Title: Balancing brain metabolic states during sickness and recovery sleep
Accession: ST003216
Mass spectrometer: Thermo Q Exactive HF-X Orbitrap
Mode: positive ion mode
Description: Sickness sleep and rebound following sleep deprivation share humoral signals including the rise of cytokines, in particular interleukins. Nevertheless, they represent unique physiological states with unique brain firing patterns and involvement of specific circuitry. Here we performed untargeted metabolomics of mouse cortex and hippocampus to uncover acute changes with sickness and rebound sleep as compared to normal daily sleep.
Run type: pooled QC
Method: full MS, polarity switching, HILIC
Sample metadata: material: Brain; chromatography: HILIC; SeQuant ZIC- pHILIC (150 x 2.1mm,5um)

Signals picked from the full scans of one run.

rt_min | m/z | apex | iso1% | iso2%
1.87 | 147.0804 | 6.6e5 | - | -
1.89 | 224.1280 | 3.5e6 | - | -
1.89 | 176.9712 | 2.9e6 | - | -
1.89 | 308.0908 | 3.8e5 | - | -
1.89 | 120.0655 | 3.5e5 | - | -
1.91 | 210.1335 | 4.7e6 | 8 | -
1.91 | 130.0499 | 1.8e6 | - | -
1.91 | 86.0600 | 1.6e6 | - | -
1.91 | 125.0362 | 1.1e6 | - | -
1.91 | 315.1580 | 1.1e6 | - | -
1.91 | 387.3576 | 7.5e5 | - | -
1.91 | 244.1178 | 4.5e5 | - | -
1.91 | 198.9531 | 4.0e5 | - | -
1.91 | 285.3363 | 3.1e5 | - | -
1.91 | 431.0852 | 2.7e5 | - | -
1.93 | 125.1073 | 4.5e5 | - | -
1.93 | 168.0688 | 4.1e5 | - | -
1.93 | 235.0803 | 3.2e5 | - | -
1.93 | 784.5834 | 3.0e5 | - | -
1.93 | 410.0406 | 2.9e5 | - | -
1.95 | 423.1824 | 1.1e6 | - | -
1.95 | 445.1644 | 3.7e5 | - | -
1.97 | 212.0711 | 8.2e5 | - | -
1.97 | 104.0621 | 2.8e5 | - | -
1.98 | 234.0769 | 3.7e6 | - | -
1.98 | 122.0811 | 2.1e6 | - | -
1.98 | 250.0508 | 1.2e6 | - | -
1.98 | 284.2576 | 8.6e5 | - | -
1.98 | 314.1463 | 4.6e5 | - | -
1.98 | 185.1729 | 2.8e5 | - | -
2.02 | 212.1206 | 7.8e5 | - | -
2.02 | 136.1049 | 2.5e5 | - | -
2.04 | 184.1696 | 2.4e6 | - | -
2.06 | 717.4772 | 2.6e5 | - | -
2.08 | 764.5214 | 3.3e5 | - | -
2.08 | 220.1820 | 2.6e5 | - | -
2.10 | 284.3041 | 1.2e6 | - | -
2.10 | 353.2657 | 6.1e5 | - | -
2.10 | 212.1019 | 5.8e5 | - | -
2.10 | 119.0894 | 3.8e5 | - | -
2.10 | 161.0961 | 3.2e5 | - | -
2.11 | 114.0662 | 3.4e6 | - | -
2.13 | 381.2971 | 4.0e6 | - | -
2.13 | 397.2711 | 3.8e5 | - | -
2.15 | 284.2546 | 9.7e5 | 22 | -
2.15 | 239.2367 | 3.0e5 | - | -
2.15 | 284.2767 | 2.6e5 | - | -
2.17 | 284.3353 | 5.8e5 | - | -
2.19 | 285.2930 | 4.4e5 | - | -
2.19 | 233.9147 | 3.6e5 | - | -
2.21 | 280.1621 | 3.1e5 | - | -
2.23 | 144.9821 | 5.3e6 | 6 | 50
2.23 | 235.9129 | 3.3e5 | - | -
2.26 | 123.0448 | 4.8e5 | - | -
2.30 | 284.3051 | 4.2e5 | - | -
2.30 | 134.0447 | 2.6e5 | - | -
2.34 | 79.0212 | 3.8e5 | - | -
2.39 | 222.0524 | 4.5e6 | 7 | -
2.39 | 123.0440 | 6.7e5 | - | -
2.39 | 123.0518 | 3.0e5 | - | -
2.41 | 124.0869 | 4.4e6 | - | -
2.41 | 419.3150 | 3.1e5 | - | -
2.47 | 112.0869 | 2.7e6 | - | -
2.47 | 85.0760 | 1.8e6 | - | -
2.47 | 97.0760 | 1.2e6 | - | -
2.47 | 122.0713 | 9.3e5 | - | -
2.51 | 383.3150 | 4.4e5 | - | -
2.53 | 210.1487 | 3.3e5 | - | -
2.53 | 134.0811 | 3.1e5 | - | -
2.54 | 126.1025 | 2.2e6 | - | -
2.54 | 85.0759 | 2.2e6 | - | -
2.54 | 111.0916 | 1.7e6 | - | -
2.54 | 110.0712 | 1.5e6 | - | -
2.54 | 87.0916 | 1.4e6 | - | -
2.54 | 122.0712 | 1.3e6 | - | -
2.54 | 153.1134 | 1.1e6 | - | -
2.54 | 136.0868 | 9.1e5 | - | -
2.54 | 138.1025 | 8.1e5 | - | -
2.54 | 139.0977 | 6.8e5 | - | -
2.54 | 163.0977 | 6.3e5 | - | -
2.54 | 150.1025 | 3.5e5 | - | -
2.56 | 168.1229 | 1.3e6 | - | -
2.60 | 516.4253 | 2.7e6 | - | -
2.60 | 544.4565 | 1.7e6 | - | -
2.60 | 241.1544 | 5.8e5 | - | -
2.62 | 124.0522 | 5.5e5 | - | -
2.62 | 276.1955 | 4.5e5 | - | -
2.62 | 647.4579 | 4.0e5 | - | -
2.62 | 162.0582 | 3.2e5 | - | -
2.62 | 339.3446 | 2.9e5 | - | -
2.64 | 202.1553 | 4.9e5 | - | -
2.64 | 328.2558 | 3.4e5 | - | -
2.66 | 114.1020 | 4.3e5 | - | -
2.66 | 190.1082 | 4.0e5 | - | -
2.66 | 664.4560 | 3.2e5 | - | -
2.67 | 191.0855 | 3.0e5 | - | -
2.69 | 517.4287 | 8.6e5 | 19 | -
2.71 | 123.0662 | 1.1e6 | - | -
2.71 | 572.4877 | 3.7e5 | - | -
2.71 | 168.1130 | 2.7e5 | - | -
2.73 | 74.0600 | 3.2e6 | - | -
2.77 | 135.1015 | 3.6e6 | - | -
2.77 | 129.1102 | 1.6e6 | - | -
2.77 | 104.1069 | 9.1e5 | - | -
2.77 | 107.0702 | 5.9e5 | - | -
2.77 | 219.1742 | 4.4e5 | - | -
2.79 | 132.1019 | 4.2e6 | - | -
2.79 | 180.1593 | 3.5e5 | - | -
2.81 | 73.0760 | 2.7e6 | - | -
2.81 | 230.1399 | 8.4e5 | - | -
2.81 | 489.3974 | 4.7e5 | - | -
2.81 | 100.0505 | 4.4e5 | - | -
2.81 | 102.0549 | 3.1e5 | - | -
2.82 | 136.0215 | 1.9e6 | - | -
2.82 | 526.2922 | 1.8e6 | 29 | -
2.82 | 172.0716 | 5.0e5 | - | -
2.82 | 153.0770 | 3.6e5 | - | -
2.82 | 111.0665 | 3.4e5 | - | -
2.82 | 764.5213 | 2.6e5 | - | -
2.84 | 192.0687 | 4.6e5 | - | -
2.84 | 256.1652 | 3.9e5 | - | -
2.84 | 383.2170 | 2.9e5 | - | -
2.86 | 426.3570 | 7.3e5 | - | -
2.86 | 482.3235 | 7.1e5 | - | -
2.86 | 313.1753 | 6.4e5 | - | -
2.86 | 272.1852 | 4.5e5 | - | -
2.86 | 208.1078 | 4.4e5 | - | -
2.86 | 902.8159 | 3.3e5 | - | -
2.88 | 136.0869 | 4.9e6 | - | -
2.88 | 111.0916 | 4.9e6 | - | -
2.88 | 114.0662 | 4.6e6 | - | -
2.88 | 165.1134 | 4.3e6 | - | -
2.88 | 137.0821 | 4.3e6 | - | -
2.88 | 153.1134 | 4.2e6 | - | -
2.88 | 163.0977 | 4.0e6 | - | -
2.88 | 166.0974 | 3.7e6 | - | -
2.88 | 87.0916 | 3.4e6 | - | -
2.88 | 138.1025 | 3.0e6 | - | -
2.88 | 149.0821 | 2.8e6 | - | -
2.88 | 190.1085 | 2.5e6 | - | -
2.88 | 176.0931 | 2.5e6 | - | -
2.88 | 109.0760 | 2.4e6 | - | -
2.88 | 139.0978 | 2.3e6 | - | -
2.88 | 125.0821 | 2.1e6 | - | -
2.88 | 192.1242 | 1.6e6 | - | -
2.88 | 207.1239 | 1.5e6 | - | -
2.88 | 167.1291 | 1.5e6 | - | -
2.88 | 142.0975 | 1.4e6 | - | -
2.88 | 177.1134 | 1.4e6 | - | -
2.88 | 167.0927 | 1.4e6 | - | -
2.88 | 188.0929 | 1.3e6 | - | -
2.88 | 164.0930 | 1.3e6 | - | -
2.88 | 175.0977 | 1.2e6 | - | -
2.88 | 127.0865 | 1.2e6 | - | -
2.88 | 148.0869 | 1.1e6 | - | -
2.88 | 154.0974 | 1.1e6 | - | -
2.88 | 103.0865 | 1.1e6 | - | -
2.88 | 114.1025 | 1.1e6 | - | -
2.88 | 180.1242 | 9.4e5 | - | -
2.88 | 194.1400 | 9.3e5 | - | -
2.88 | 107.0603 | 8.9e5 | - | -
2.88 | 108.0556 | 8.8e5 | - | -
2.88 | 193.1334 | 8.7e5 | - | -
2.88 | 229.1191 | 8.7e5 | - | -
2.88 | 231.1350 | 8.6e5 | - | -
2.88 | 135.0664 | 8.1e5 | - | -
2.88 | 121.0760 | 8.0e5 | - | -
2.88 | 179.1290 | 7.7e5 | - | -
2.88 | 94.0651 | 7.7e5 | - | -
2.88 | 113.1072 | 7.0e5 | - | -
2.88 | 165.0770 | 6.7e5 | - | -
2.88 | 206.1399 | 6.7e5 | - | -
2.88 | 215.1038 | 6.0e5 | - | -
2.88 | 221.1696 | 6.0e5 | - | -
2.88 | 206.1036 | 5.6e5 | - | -
2.88 | 208.1190 | 5.4e5 | - | -
2.88 | 203.1036 | 5.4e5 | - | -
2.88 | 156.1131 | 4.9e5 | - | -
2.88 | 162.1024 | 4.8e5 | - | -
2.88 | 125.1072 | 4.7e5 | - | -
2.88 | 306.1806 | 4.2e5 | - | -
2.88 | 216.1243 | 4.2e5 | - | -
2.88 | 256.1302 | 3.8e5 | - | -
2.88 | 225.1344 | 3.8e5 | - | -
2.88 | 139.0865 | 3.3e5 | - | -
2.88 | 218.1036 | 2.9e5 | - | -
2.88 | 216.1592 | 2.9e5 | - | -
2.90 | 101.0709 | 5.5e6 | - | -
2.90 | 81.0447 | 5.4e6 | - | -
2.90 | 101.0345 | 5.4e6 | - | -
2.90 | 113.0708 | 4.8e6 | - | -
2.90 | 210.0793 | 3.6e6 | - | -
2.90 | 140.0818 | 3.2e6 | - | -
2.90 | 84.0556 | 3.0e6 | - | -
2.90 | 76.0392 | 2.9e6 | - | -
2.90 | 115.0501 | 2.3e6 | - | -
2.90 | 100.0630 | 2.2e6 | - | -
2.90 | 106.0862 | 2.2e6 | - | -
2.90 | 400.3415 | 1.9e6 | - | -
2.90 | 249.2251 | 1.7e6 | - | -
